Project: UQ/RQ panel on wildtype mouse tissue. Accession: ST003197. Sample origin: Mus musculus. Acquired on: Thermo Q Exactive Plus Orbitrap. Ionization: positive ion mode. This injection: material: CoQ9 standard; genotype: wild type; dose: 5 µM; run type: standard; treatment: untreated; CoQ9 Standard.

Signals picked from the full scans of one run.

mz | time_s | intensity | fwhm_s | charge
835.578 | 404 | 2.2e4 | 9 | -
963.707 | 404 | 2.1e4 | 9 | -
954.722 | 404 | 2.0e4 | 4 | -
604.608 | 404 | 2.0e4 | 12 | -
814.644 | 404 | 1.9e4 | 7 | -
821.612 | 404 | 1.9e4 | 16 | -
803.594 | 404 | 1.9e4 | 4 | -
714.450 | 404 | 1.8e4 | 7 | -
961.709 | 404 | 1.7e4 | 17 | -
904.677 | 404 | 1.6e4 | 5 | -
757.577 | 404 | 1.6e4 | 9 | -
691.499 | 404 | 1.6e4 | 5 | -
751.523 | 404 | 1.5e4 | 38 | -
843.691 | 404 | 1.5e4 | 18 | -
689.522 | 404 | 1.4e4 | 12 | -
771.602 | 404 | 1.4e4 | 14 | -
968.704 | 404 | 1.3e4 | 7 | -
731.546 | 404 | 1.3e4 | 10 | -
704.415 | 404 | 1.3e4 | 36 | -
958.718 | 404 | 1.2e4 | 14 | -
761.564 | 404 | 1.1e4 | 9 | -
839.647 | 405 | 2.8e4 | 4 | -
644.501 | 405 | 2.6e4 | 42 | -
901.673 | 405 | 2.2e4 | 12 | -
872.755 | 405 | 1.7e4 | 9 | -
853.606 | 405 | 1.5e4 | 6 | -
973.737 | 405 | 1.4e4 | 7 | -
747.539 | 405 | 1.4e4 | 9 | -
767.534 | 405 | 1.3e4 | 10 | -
621.438 | 406 | 2.8e4 | 78 | -
856.663 | 406 | 1.9e4 | 9 | -
796.641 | 406 | 1.5e4 | 5 | -
666.460 | 406 | 1.2e4 | 78 | -
692.486 | 406 | 1.2e4 | 7 | -
653.630 | 406 | 1.1e4 | 20 | -
809.585 | 407 | 1.6e4 | 9 | -
853.587 | 407 | 1.4e4 | 6 | -
639.414 | 407 | 2.1e4 | 25 | -
837.582 | 407 | 1.5e4 | 7 | -
773.446 | 407 | 1.0e4 | 6 | -
753.521 | 408 | 1.2e4 | 7 | -
614.482 | 409 | 1.4e4 | 11 | -
901.690 | 410 | 1.2e4 | 8 | -
648.462 | 410 | 1.1e4 | 3 | -
777.576 | 410 | 1.1e4 | 24 | -
689.511 | 410 | 1.0e4 | 19 | -
645.460 | 411 | 1.1e4 | 4 | -
622.431 | 412 | 1.1e4 | 22 | -
906.667 | 412 | 2.6e4 | 19 | -
729.409 | 412 | 2.4e4 | 42 | -
929.686 | 412 | 2.0e4 | 13 | -
926.694 | 412 | 1.8e4 | 4 | -
963.713 | 412 | 1.7e4 | 7 | -
952.707 | 412 | 1.6e4 | 12 | -
657.505 | 412 | 1.6e4 | 9 | -
611.355 | 412 | 1.2e4 | 17 | -
815.622 | 412 | 1.2e4 | 6 | -
748.548 | 412 | 1.2e4 | 8 | -
817.468 | 412 | 1.1e4 | 18 | -
735.515 | 412 | 1.1e4 | 4 | -
677.482 | 413 | 1.5e4 | 10 | -
835.590 | 413 | 1.3e4 | 27 | -
809.570 | 413 | 1.2e4 | 17 | -
942.730 | 413 | 1.2e4 | 10 | -
791.555 | 413 | 1.0e4 | 17 | -
635.466 | 413 | 2.2e4 | 8 | -
887.705 | 413 | 1.9e4 | 2 | -
750.524 | 413 | 1.8e4 | 28 | -
841.697 | 413 | 1.7e4 | 12 | -
788.601 | 413 | 1.5e4 | 53 | 1
847.631 | 414 | 1.1e4 | 7 | -
675.486 | 414 | 1.0e4 | 4 | -
633.452 | 415 | 1.5e4 | 22 | -
903.672 | 416 | 1.3e4 | 5 | -
799.574 | 416 | 1.9e4 | 4 | 1
947.716 | 416 | 1.9e4 | 7 | 1
902.724 | 416 | 1.2e4 | 9 | -
614.487 | 417 | 1.6e4 | 14 | -
789.600 | 417 | 1.1e4 | 17 | -
737.546 | 418 | 2.6e4 | 24 | -
876.263 | 418 | 2.2e4 | 10 | -
648.466 | 418 | 1.4e4 | 45 | -
840.667 | 418 | 1.1e4 | 9 | -
683.430 | 418 | 1.9e4 | 17 | -
879.625 | 419 | 2.9e4 | 9 | -
871.731 | 419 | 2.5e4 | 41 | -
619.438 | 419 | 2.0e4 | 49 | -
801.599 | 419 | 1.9e4 | 16 | -
863.662 | 419 | 1.4e4 | 4 | -
926.707 | 419 | 1.2e4 | 7 | -
753.520 | 419 | 1.2e4 | 47 | -
783.570 | 419 | 1.1e4 | 6 | -
705.509 | 419 | 1.1e4 | 18 | -
887.692 | 420 | 2.5e4 | 22 | -
793.572 | 420 | 1.4e4 | 7 | -
877.262 | 420 | 1.2e4 | 12 | 1
661.487 | 420 | 1.1e4 | 4 | -
675.488 | 420 | 1.0e4 | 4 | -
659.527 | 420 | 1.5e4 | 4 | -
838.232 | 420 | 1.2e4 | 9 | -
611.593 | 420 | 1.2e4 | 7 | -
785.575 | 421 | 1.9e4 | 10 | -
947.701 | 421 | 1.9e4 | 6 | -
953.720 | 421 | 1.5e4 | 18 | -
928.699 | 421 | 1.4e4 | 9 | -
856.656 | 421 | 1.3e4 | 16 | -
728.469 | 421 | 1.3e4 | 34 | -
942.722 | 421 | 1.2e4 | 3 | -
773.448 | 421 | 1.2e4 | 26 | -
842.695 | 421 | 1.2e4 | 5 | -
748.543 | 422 | 1.0e4 | 5 | -
617.467 | 423 | 1.4e4 | 13 | -
735.522 | 423 | 1.1e4 | 14 | -
746.560 | 423 | 1.1e4 | 14 | -
737.539 | 423 | 1.9e4 | 3 | -
690.522 | 424 | 1.1e4 | 23 | -
863.645 | 425 | 2.2e4 | 12 | -
775.578 | 425 | 1.9e4 | 16 | -
926.697 | 425 | 1.9e4 | 3 | -
799.572 | 425 | 1.7e4 | 9 | -
901.683 | 425 | 1.4e4 | 12 | -
657.503 | 425 | 1.3e4 | 5 | -
659.513 | 425 | 1.2e4 | 7 | -
948.712 | 425 | 1.2e4 | 5 | -
792.595 | 425 | 1.1e4 | 10 | -
795.569 | 425 | 1.0e4 | 7 | -
855.636 | 426 | 1.5e4 | 12 | -
903.656 | 426 | 1.5e4 | 10 | -
759.566 | 426 | 1.1e4 | 7 | -
635.463 | 427 | 1.6e4 | 6 | -
879.647 | 428 | 2.1e4 | 5 | -
657.511 | 428 | 1.5e4 | 12 | -
902.724 | 428 | 1.2e4 | 10 | -
967.714 | 428 | 1.1e4 | 12 | -
840.658 | 428 | 1.3e4 | 7 | -
928.717 | 428 | 1.2e4 | 7 | -
856.658 | 428 | 1.2e4 | 20 | -
800.584 | 429 | 1.1e4 | 6 | -
880.639 | 431 | 1.5e4 | 17 | -
617.468 | 431 | 1.1e4 | 7 | -
817.466 | 431 | 1.0e4 | 8 | -
810.566 | 432 | 1.5e4 | 15 | -
795.568 | 432 | 1.0e4 | 11 | -
787.586 | 433 | 1.6e4 | 12 | -
841.698 | 433 | 1.4e4 | 7 | 1
949.687 | 434 | 1.6e4 | 10 | -
932.695 | 434 | 1.5e4 | 7 | -
648.474 | 434 | 1.3e4 | 9 | -
926.696 | 434 | 1.3e4 | 10 | -
899.728 | 434 | 1.3e4 | 4 | -
855.650 | 434 | 1.3e4 | 14 | -
829.627 | 434 | 1.2e4 | 11 | -
965.707 | 434 | 1.1e4 | 5 | -
906.667 | 434 | 1.9e4 | 27 | -
799.576 | 434 | 1.8e4 | 4 | -
762.557 | 434 | 1.1e4 | 7 | -
926.709 | 435 | 1.5e4 | 29 | -
733.549 | 435 | 1.2e4 | 3 | -
626.668 | 436 | 2.9e4 | 25 | 1
949.705 | 436 | 1.6e4 | 7 | -
671.468 | 436 | 1.5e4 | 29 | -
791.561 | 436 | 1.2e4 | 7 | -
675.500 | 436 | 1.1e4 | 28 | -
737.548 | 436 | 2.0e4 | 19 | -
639.416 | 436 | 1.7e4 | 14 | -
649.450 | 437 | 1.9e4 | 34 | -
605.419 | 437 | 1.9e4 | 40 | -
943.720 | 437 | 1.7e4 | 19 | -
890.662 | 437 | 1.4e4 | 9 | -
659.517 | 437 | 1.3e4 | 21 | -
963.720 | 437 | 1.2e4 | 30 | -
859.679 | 437 | 1.1e4 | 6 | -
714.444 | 437 | 1.1e4 | 13 | -
691.495 | 437 | 1.1e4 | 18 | -
857.666 | 437 | 2.1e4 | 30 | -
670.425 | 437 | 1.6e4 | 36 | -
837.599 | 437 | 1.5e4 | 15 | -
799.584 | 437 | 1.5e4 | 9 | 1
827.607 | 437 | 1.1e4 | 5 | -
703.405 | 438 | 2.9e4 | 52 | -
645.496 | 439 | 1.0e4 | 6 | -
811.566 | 439 | 1.7e4 | 7 | -
837.611 | 439 | 1.3e4 | 20 | -
842.681 | 439 | 1.2e4 | 28 | -
657.504 | 439 | 1.1e4 | 4 | -
660.494 | 440 | 1.6e4 | 89 | -
899.734 | 440 | 1.4e4 | 3 | -
811.580 | 440 | 1.1e4 | 10 | -
759.566 | 440 | 1.1e4 | 28 | -
903.658 | 441 | 1.2e4 | 4 | -
969.722 | 441 | 1.1e4 | 7 | -
638.604 | 442 | 2.5e4 | 10 | -
947.696 | 442 | 1.4e4 | 21 | -
929.689 | 442 | 1.4e4 | 3 | -
949.691 | 442 | 1.4e4 | 7 | -
751.519 | 442 | 1.4e4 | 7 | -
928.716 | 442 | 1.3e4 | 14 | -
944.733 | 442 | 1.3e4 | 5 | -
693.468 | 442 | 1.3e4 | 7 | -
825.586 | 442 | 1.3e4 | 4 | -
